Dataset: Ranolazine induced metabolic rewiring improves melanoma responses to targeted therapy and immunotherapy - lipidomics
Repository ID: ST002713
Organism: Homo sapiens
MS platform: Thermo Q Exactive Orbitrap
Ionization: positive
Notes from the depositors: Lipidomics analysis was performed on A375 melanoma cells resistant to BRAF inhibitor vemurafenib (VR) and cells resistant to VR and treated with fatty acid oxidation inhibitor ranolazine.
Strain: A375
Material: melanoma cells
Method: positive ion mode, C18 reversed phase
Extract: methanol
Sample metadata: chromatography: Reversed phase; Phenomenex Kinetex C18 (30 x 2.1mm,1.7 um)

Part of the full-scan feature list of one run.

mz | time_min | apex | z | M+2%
239.201 | 3.90 | 3.3e4 | - | -
472.292 | 3.92 | 3.7e4 | - | -
350.181 | 3.92 | 3.4e4 | - | -
321.170 | 3.96 | 3.2e4 | - | -
431.243 | 3.98 | 3.7e4 | - | -
357.228 | 3.98 | 3.0e4 | - | -
291.196 | 4.05 | 3.4e4 | - | -
486.306 | 4.05 | 3.2e4 | - | -
175.148 | 4.05 | 2.8e4 | - | -
225.210 | 4.07 | 2.8e5 | - | -
239.225 | 4.07 | 1.1e5 | - | -
227.207 | 4.07 | 9.0e4 | - | -
252.228 | 4.07 | 5.2e4 | - | -
402.212 | 4.07 | 4.0e4 | - | -
215.092 | 4.07 | 3.3e4 | - | -
157.123 | 4.07 | 3.3e4 | - | -
348.166 | 4.07 | 3.2e4 | - | -
434.312 | 4.07 | 3.1e4 | - | -
238.213 | 4.09 | 4.4e4 | - | -
241.222 | 4.09 | 3.9e4 | - | -
444.259 | 4.09 | 3.6e4 | - | -
500.322 | 4.09 | 3.3e4 | - | -
464.323 | 4.09 | 3.3e4 | - | -
253.217 | 4.09 | 3.2e4 | - | -
550.324 | 4.09 | 2.8e4 | - | -
274.274 | 4.11 | 3.1e4 | - | -
271.227 | 4.11 | 3.1e4 | - | -
226.213 | 4.16 | 3.0e4 | - | -
500.359 | 4.18 | 3.1e4 | - | -
439.269 | 4.22 | 3.1e4 | - | -
386.254 | 4.26 | 3.6e4 | - | -
413.217 | 4.29 | 3.9e4 | - | -
296.186 | 4.29 | 3.2e4 | - | -
369.352 | 4.31 | 1.2e5 | - | -
213.191 | 4.31 | 7.0e4 | - | -
285.206 | 4.31 | 3.5e4 | - | -
548.380 | 4.31 | 3.5e4 | - | -
365.197 | 4.31 | 3.3e4 | - | -
428.250 | 4.31 | 3.3e4 | - | -
534.365 | 4.31 | 3.3e4 | - | -
399.202 | 4.31 | 3.3e4 | - | -
267.232 | 4.31 | 3.2e4 | - | -
518.297 | 4.31 | 3.1e4 | - | -
321.170 | 4.31 | 3.0e4 | - | -
733.558 | 4.33 | 6.2e4 | - | -
747.573 | 4.33 | 5.7e4 | - | -
362.181 | 4.33 | 5.5e4 | - | -
414.234 | 4.33 | 4.1e4 | - | -
348.166 | 4.33 | 4.0e4 | - | -
337.274 | 4.33 | 3.8e4 | - | -
428.301 | 4.33 | 3.8e4 | - | -
454.266 | 4.33 | 3.8e4 | - | -
385.186 | 4.33 | 3.5e4 | - | -
149.060 | 4.33 | 3.5e4 | - | -
357.228 | 4.33 | 3.4e4 | - | -
132.134 | 4.33 | 3.3e4 | - | -
273.134 | 4.35 | 6.2e4 | - | -
532.313 | 4.35 | 4.1e4 | - | -
502.375 | 4.35 | 3.2e4 | - | -
418.208 | 4.35 | 3.2e4 | - | -
377.197 | 4.37 | 1.0e5 | - | -
721.508 | 4.37 | 4.8e4 | - | -
442.316 | 4.37 | 3.6e4 | - | -
326.197 | 4.37 | 3.2e4 | - | -
237.113 | 4.40 | 4.6e4 | - | -
422.239 | 4.42 | 4.5e4 | - | -
300.181 | 4.42 | 4.4e4 | - | -
322.186 | 4.42 | 4.1e4 | - | -
217.123 | 4.42 | 3.7e4 | - | -
273.170 | 4.42 | 3.5e4 | - | -
358.259 | 4.42 | 3.0e4 | - | -
546.365 | 4.44 | 4.4e4 | - | -
203.143 | 4.44 | 3.7e4 | - | -
275.149 | 4.44 | 3.6e4 | - | -
154.123 | 4.44 | 3.3e4 | - | -
226.181 | 4.44 | 3.0e4 | - | -
197.081 | 4.46 | 3.0e4 | - | -
502.302 | 4.53 | 3.7e4 | - | -
418.223 | 4.53 | 3.4e4 | - | -
326.197 | 4.53 | 3.4e4 | - | -
387.181 | 4.53 | 3.1e4 | - | -
372.202 | 4.55 | 3.6e4 | - | -
414.285 | 4.55 | 3.5e4 | - | -
290.082 | 4.57 | 6.7e4 | - | -
478.266 | 4.57 | 4.8e4 | - | -
548.307 | 4.57 | 4.0e4 | - | -
373.187 | 4.57 | 3.7e4 | - | -
494.297 | 4.57 | 3.6e4 | - | -
256.155 | 4.57 | 3.6e4 | - | -
271.051 | 4.57 | 3.5e4 | - | -
215.164 | 4.57 | 3.5e4 | - | -
338.217 | 4.57 | 3.4e4 | - | -
399.201 | 4.59 | 3.5e4 | - | -
285.134 | 4.61 | 4.8e4 | - | -
127.123 | 4.61 | 4.5e4 | - | -
254.139 | 4.61 | 4.0e4 | - | -
387.202 | 4.61 | 3.6e4 | - | -
214.108 | 4.61 | 3.1e4 | - | -
780.569 | 4.63 | 6.9e4 | 1 | -
243.160 | 4.63 | 5.8e4 | - | -
439.268 | 4.63 | 4.3e4 | - | -
452.250 | 4.63 | 4.2e4 | - | -
386.254 | 4.63 | 4.1e4 | - | -
350.181 | 4.63 | 4.1e4 | - | -
276.181 | 4.63 | 3.9e4 | - | -
367.249 | 4.63 | 3.7e4 | - | -
296.186 | 4.63 | 3.6e4 | - | -
313.201 | 4.63 | 3.5e4 | - | -
284.186 | 4.63 | 3.3e4 | - | -
291.196 | 4.63 | 3.2e4 | - | -
246.170 | 4.63 | 3.2e4 | - | -
576.375 | 4.63 | 3.2e4 | - | -
340.197 | 4.63 | 3.1e4 | - | -
383.353 | 4.63 | 3.1e4 | - | -
527.319 | 4.63 | 3.0e4 | - | -
436.270 | 4.66 | 2.8e5 | 1 | -
185.081 | 4.66 | 8.8e4 | - | -
278.160 | 4.66 | 8.6e4 | - | -
281.139 | 4.66 | 6.9e4 | - | -
127.076 | 4.66 | 5.7e4 | - | -
132.133 | 4.66 | 5.3e4 | - | -
154.086 | 4.66 | 4.7e4 | - | -
216.123 | 4.66 | 4.4e4 | - | -
365.233 | 4.66 | 4.3e4 | - | -
193.086 | 4.66 | 4.1e4 | - | -
490.265 | 4.66 | 3.9e4 | - | -
444.259 | 4.66 | 3.7e4 | - | -
546.330 | 4.66 | 3.6e4 | - | -
506.333 | 4.66 | 3.5e4 | - | -
500.322 | 4.66 | 3.4e4 | - | -
274.274 | 4.66 | 3.1e4 | - | -
427.233 | 4.66 | 3.1e4 | - | -
484.270 | 4.68 | 2.6e5 | - | -
165.091 | 4.68 | 1.4e5 | - | -
311.186 | 4.68 | 1.1e5 | - | -
419.243 | 4.68 | 1.1e5 | - | -
257.139 | 4.68 | 9.7e4 | - | -
260.150 | 4.68 | 9.1e4 | - | -
255.123 | 4.68 | 8.4e4 | - | -
306.155 | 4.68 | 7.6e4 | - | -
211.097 | 4.68 | 6.7e4 | - | -
235.133 | 4.68 | 6.2e4 | - | -
265.180 | 4.68 | 5.3e4 | - | -
302.160 | 4.68 | 4.5e4 | - | -
313.180 | 4.68 | 4.4e4 | - | -
530.370 | 4.68 | 4.3e4 | - | -
401.218 | 4.68 | 4.0e4 | - | -
284.150 | 4.68 | 3.9e4 | - | -
365.196 | 4.68 | 3.9e4 | - | -
173.096 | 4.68 | 3.9e4 | - | -
418.208 | 4.68 | 3.6e4 | - | -
455.264 | 4.68 | 3.6e4 | - | -
318.155 | 4.68 | 3.5e4 | - | -
259.118 | 4.68 | 3.5e4 | - | -
217.123 | 4.68 | 3.3e4 | - | -
285.206 | 4.68 | 3.1e4 | - | -
203.092 | 4.68 | 3.1e4 | - | -
247.051 | 4.70 | 1.1e5 | - | -
167.071 | 4.70 | 7.6e4 | - | -
240.123 | 4.70 | 4.6e4 | - | -
337.201 | 4.70 | 4.5e4 | - | -
125.060 | 4.70 | 4.4e4 | - | -
143.071 | 4.70 | 4.2e4 | - | -
488.359 | 4.70 | 4.2e4 | - | -
156.158 | 4.70 | 4.0e4 | - | -
335.190 | 4.70 | 3.8e4 | - | -
518.297 | 4.70 | 3.7e4 | - | -
520.277 | 4.70 | 3.7e4 | - | -
181.134 | 4.70 | 3.3e4 | - | -
297.207 | 4.70 | 3.3e4 | - | -
544.350 | 4.70 | 3.3e4 | - | -
282.170 | 4.70 | 3.3e4 | - | -
171.065 | 4.74 | 9.5e4 | - | -
288.145 | 4.74 | 3.8e4 | - | -
180.102 | 4.76 | 3.4e5 | - | -
210.134 | 4.76 | 2.2e5 | - | -
343.296 | 4.76 | 1.3e5 | - | -
212.059 | 4.76 | 9.9e4 | - | -
332.332 | 4.76 | 6.0e4 | - | -
264.145 | 4.76 | 4.9e4 | - | -
215.092 | 4.76 | 4.3e4 | - | -
277.285 | 4.79 | 2.7e5 | 1 | -
219.091 | 4.79 | 1.9e5 | - | -
166.087 | 4.79 | 1.3e5 | - | -
132.133 | 4.79 | 9.3e4 | - | -
132.144 | 4.79 | 8.8e4 | - | -
133.136 | 4.79 | 4.9e4 | - | -
132.145 | 4.79 | 3.6e4 | - | -
290.269 | 4.79 | 3.2e4 | - | -
132.181 | 4.79 | 2.9e4 | - | -
200.060 | 4.81 | 2.3e5 | - | -
207.207 | 4.81 | 2.1e5 | - | -
203.113 | 4.81 | 1.5e5 | - | -
399.178 | 4.81 | 1.3e5 | - | -
184.082 | 4.81 | 1.0e5 | - | -
230.248 | 4.81 | 8.5e4 | - | -
283.117 | 4.81 | 5.6e4 | - | -
297.133 | 4.81 | 5.5e4 | - | -
236.236 | 4.81 | 5.0e4 | - | -
295.116 | 4.81 | 4.7e4 | - | -
250.251 | 4.81 | 4.6e4 | - | -
250.129 | 4.81 | 4.4e4 | - | -
339.142 | 4.81 | 3.7e4 | - | -
132.096 | 4.81 | 3.2e4 | - | -
353.159 | 4.81 | 3.2e4 | - | -
253.106 | 4.81 | 3.1e4 | - | -
134.143 | 4.81 | 3.0e4 | - | -
327.143 | 4.81 | 2.7e4 | - | -
193.191 | 4.83 | 3.6e5 | - | -
365.106 | 4.83 | 1.7e5 | - | -
179.176 | 4.83 | 9.9e4 | - | -
329.159 | 4.83 | 6.3e4 | - | -
746.570 | 4.83 | 4.8e4 | - | -
425.216 | 4.83 | 2.0e4 | - | -
271.236 | 4.85 | 3.5e4 | - | -
164.921 | 4.87 | 1.3e5 | - | -
168.136 | 4.87 | 1.7e4 | - | -
